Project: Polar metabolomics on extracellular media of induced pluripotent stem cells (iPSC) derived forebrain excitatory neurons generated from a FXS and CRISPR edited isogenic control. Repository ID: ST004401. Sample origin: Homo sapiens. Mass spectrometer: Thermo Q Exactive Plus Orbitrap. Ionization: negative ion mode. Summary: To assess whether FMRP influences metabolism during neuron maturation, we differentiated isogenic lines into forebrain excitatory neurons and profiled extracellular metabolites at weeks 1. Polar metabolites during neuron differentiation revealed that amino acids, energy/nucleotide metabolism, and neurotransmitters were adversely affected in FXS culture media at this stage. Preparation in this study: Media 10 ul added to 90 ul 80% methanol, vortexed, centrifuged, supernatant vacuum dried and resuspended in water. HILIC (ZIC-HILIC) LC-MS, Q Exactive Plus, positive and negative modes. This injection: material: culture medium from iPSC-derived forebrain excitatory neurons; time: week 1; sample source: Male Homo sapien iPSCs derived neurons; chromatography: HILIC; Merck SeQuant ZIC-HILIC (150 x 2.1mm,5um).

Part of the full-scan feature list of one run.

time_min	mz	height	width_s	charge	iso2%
3.33	136.050	7.5e5	6	-	-
3.33	121.040	6.5e5	35	-	-
3.36	82.945	1.1e7	7	-	-
3.36	188.092	3.9e5	33	-	-
3.36	468.129	3.5e6	3	1	-
3.43	339.113	3.3e5	22	1	-
3.50	166.053	1.1e6	37	-	-
3.55	83.024	2.7e6	80	-	-
3.62	166.053	1.2e6	4	-	-
3.67	106.040	1.3e7	9	1	-
3.67	109.039	2.6e6	43	-	-
3.67	121.051	1.4e6	7	-	-
3.67	92.024	1.1e6	94	-	-
3.67	90.008	8.3e5	46	-	-
3.72	87.044	3.1e6	25	1	-
3.74	137.035	3.8e6	22	1	-
3.74	116.927	2.8e5	151	-	-
3.77	93.044	1.4e6	19	1	-
3.84	168.066	2.6e6	16	1	-
3.84	150.055	6.2e5	17	-	-
3.84	80.964	4.5e5	93	-	-
3.89	106.040	1.4e7	7	-	-
3.89	121.051	1.5e6	46	-	-
3.89	120.056	1.4e6	101	-	-
3.89	130.040	1.3e6	137	-	-
3.89	105.045	1.1e6	91	-	-
3.89	136.051	9.2e5	94	-	-
3.89	122.035	9.1e5	146	1	-
3.89	189.077	5.5e5	190	1	-
3.89	133.040	3.7e5	157	-	-
3.89	183.067	3.5e5	170	-	-
3.89	212.094	3.0e5	167	-	-
3.89	201.078	3.0e5	167	-	-
3.89	120.019	2.9e5	151	-	-
3.89	119.060	2.8e5	168	-	-
3.89	156.056	2.8e5	167	-	-
3.89	89.013	2.7e5	88	-	-
3.89	468.129	5.6e5	3	1	-
3.96	174.076	8.9e5	23	1	-
4.01	107.035	6.0e6	7	-	-
4.01	82.028	9.1e5	26	-	-
4.15	106.040	1.2e7	16	-	-
4.15	109.039	2.5e6	46	-	-
4.18	107.035	6.1e6	29	-	-
4.18	94.979	8.3e5	170	-	-
4.18	161.046	3.2e5	190	-	-
4.20	90.008	8.1e5	68	-	-
4.23	166.053	1.3e6	36	-	-
4.27	134.046	8.6e5	101	-	-
4.35	87.007	1.2e6	17	-	-
4.40	220.101	1.3e6	20	1	5
4.42	92.974	6.5e6	14	1	38
4.49	114.055	1.1e6	32	-	-
4.56	91.029	1.6e6	49	-	-
4.56	121.051	1.4e6	66	-	-
4.56	198.078	5.8e5	168	-	-
4.56	187.062	4.7e5	190	-	-
4.56	202.073	4.2e5	176	-	-
4.59	218.103	2.0e6	29	1	-
4.59	82.028	1.0e6	39	-	-
4.59	94.979	9.1e5	22	-	-
4.71	82.953	3.4e5	14	-	-
4.76	468.129	1.7e6	4	1	-
4.85	147.044	2.2e6	6	-	-
4.88	94.979	8.9e5	4	-	-
4.92	164.063	5.6e5	9	-	-
4.95	243.062	4.8e5	13	1	-
4.95	204.064	3.0e5	24	-	-
4.95	408.142	5.2e5	13	-	-
4.95	416.098	2.9e5	27	1	3
4.97	164.071	9.3e7	11	1	-
4.97	147.044	4.2e6	9	1	-
4.97	237.124	1.2e6	29	-	-
4.97	351.133	1.1e6	18	1	-
4.97	326.125	1.1e6	14	1	2
4.97	169.097	5.7e5	27	1	-
4.97	165.068	3.6e5	13	-	-
5.00	249.049	4.6e5	24	1	-
5.00	170.091	4.6e5	16	-	-
5.00	206.082	2.9e5	14	-	-
5.00	170.996	2.8e5	31	-	-
5.02	118.040	1.3e6	13	-	-
5.02	94.979	1.1e6	13	-	-
5.02	148.051	9.9e5	30	-	-
5.02	105.045	9.8e5	21	-	-
5.02	180.066	8.4e5	16	1	-
5.02	81.044	6.4e5	44	-	-
5.02	82.040	5.6e5	37	-	-
5.02	214.073	3.8e5	84	-	-
5.09	192.066	2.8e5	26	-	-
5.11	80.964	4.3e5	32	-	-
5.14	109.039	1.7e6	20	-	-
5.14	468.129	2.8e5	3	1	-
5.16	328.046	1.1e6	17	1	-
5.19	135.030	6.6e5	17	-	-
5.23	89.023	3.2e7	7	-	-
5.31	89.023	4.0e7	10	1	1
5.31	83.024	1.2e6	10	-	-
5.31	121.028	2.9e5	101	-	-
5.33	187.041	3.7e5	12	1	-
5.35	166.053	1.1e6	13	-	-
5.38	94.979	1.3e6	26	-	-
5.40	126.935	4.2e5	59	-	-
5.43	146.965	1.1e6	10	-	-
5.45	89.023	2.4e7	7	-	-
5.47	130.086	1.4e7	10	-	-
5.47	209.949	8.7e5	6	-	-
5.47	322.069	7.1e5	6	1	5
5.50	91.029	1.2e6	29	-	-
5.50	136.051	7.5e5	19	1	-
5.50	114.055	5.9e5	9	-	-
5.50	90.008	5.9e5	32	-	-
5.52	89.023	1.1e7	6	-	-
5.52	118.040	1.1e6	34	-	-
5.52	120.056	9.0e5	9	-	-
5.52	82.028	8.5e5	14	-	-
5.52	92.024	7.7e5	36	-	-
5.57	196.072	2.8e5	16	-	-
5.59	94.979	1.2e6	4	-	-
5.62	91.029	9.0e5	6	-	-
5.69	237.081	2.0e6	13	-	-
5.71	239.095	1.8e6	16	1	6
5.71	79.955	1.5e6	10	-	-
5.71	129.038	6.1e5	7	-	-
5.71	80.964	4.1e5	6	-	-
5.71	237.111	3.8e5	13	-	-
5.71	237.051	3.3e5	6	-	-
5.71	237.061	2.8e5	6	-	-
5.73	94.979	1.7e6	8	-	-
5.76	237.091	2.8e8	16	1	4
5.76	475.191	2.2e7	13	1	8
5.76	238.089	1.6e6	15	-	-
5.76	122.975	1.5e6	18	-	-
5.76	91.029	1.4e6	6	-	-
5.76	82.028	9.5e5	6	-	-
5.76	120.056	8.7e5	8	-	-
5.76	235.076	6.2e5	14	-	-
5.76	134.046	6.2e5	103	-	-
5.76	130.039	6.0e5	6	-	-
5.76	137.103	3.6e5	20	-	-
5.76	240.090	1.1e6	16	1	-
5.76	478.189	4.0e5	11	-	-
5.78	128.034	1.5e7	17	-	-
5.78	130.090	1.7e6	10	-	-
5.78	130.091	1.3e6	13	-	-
5.80	83.024	2.2e6	31	-	-
5.80	122.035	1.1e6	8	-	-
5.80	259.073	7.6e5	23	-	-
5.80	107.024	6.7e5	24	-	-
5.80	93.033	5.6e5	20	-	-
5.80	131.083	5.3e5	14	-	-
5.80	189.077	5.1e5	27	-	-
5.80	110.035	4.9e5	34	-	-
5.80	116.024	4.1e5	23	-	-
5.80	161.082	2.9e5	7	-	-
5.80	125.034	2.7e5	36	-	-
5.81	237.101	1.1e6	19	1	-
5.83	130.086	1.3e8	17	1	-
5.83	106.040	1.1e7	18	1	2
5.83	107.035	5.0e6	8	1	-
5.83	145.051	2.4e6	17	-	-
5.83	131.035	1.4e6	11	-	-
5.83	148.043	1.1e6	6	-	-
5.83	171.067	1.1e6	33	-	-
5.83	148.051	1.0e6	33	-	-
5.83	118.040	1.0e6	14	-	-
5.83	92.024	1.0e6	14	-	-
5.83	157.051	9.7e5	34	-	-
5.83	134.035	8.9e5	34	-	-
5.83	105.045	8.9e5	36	-	-
5.83	120.056	8.8e5	6	-	-
5.83	186.078	7.1e5	31	-	-
5.83	90.008	6.6e5	26	-	-
5.83	82.040	6.4e5	20	-	-
5.83	147.067	6.2e5	36	-	-
5.83	175.062	5.4e5	33	-	-
5.83	198.078	5.0e5	11	-	-
5.83	144.056	4.9e5	50	-	-
5.83	108.019	4.5e5	34	-	-
5.83	177.077	4.4e5	7	-	-
5.83	173.082	4.3e5	18	-	-
5.83	93.008	4.0e5	13	-	-
5.83	187.062	3.8e5	33	-	-
5.83	184.062	3.3e5	36	-	-
5.83	173.046	3.3e5	50	-	-
5.83	146.035	3.2e5	36	-	-
5.83	216.089	3.1e5	11	-	-
5.83	190.073	3.1e5	16	-	-
5.83	161.046	3.0e5	7	-	-
5.83	200.094	3.0e5	7	-	-
5.83	225.089	2.7e5	10	-	-
5.85	114.055	7.2e5	11	-	-
5.90	91.029	1.3e6	7	-	-
5.90	130.040	8.5e5	6	-	-
5.97	148.043	2.5e6	14	-	-
5.97	116.049	3.4e5	16	-	-
5.97	130.082	3.2e5	6	-	-
5.97	516.224	4.2e5	14	-	-
5.99	203.082	1.3e7	17	1	-
5.99	107.035	5.1e6	67	-	-
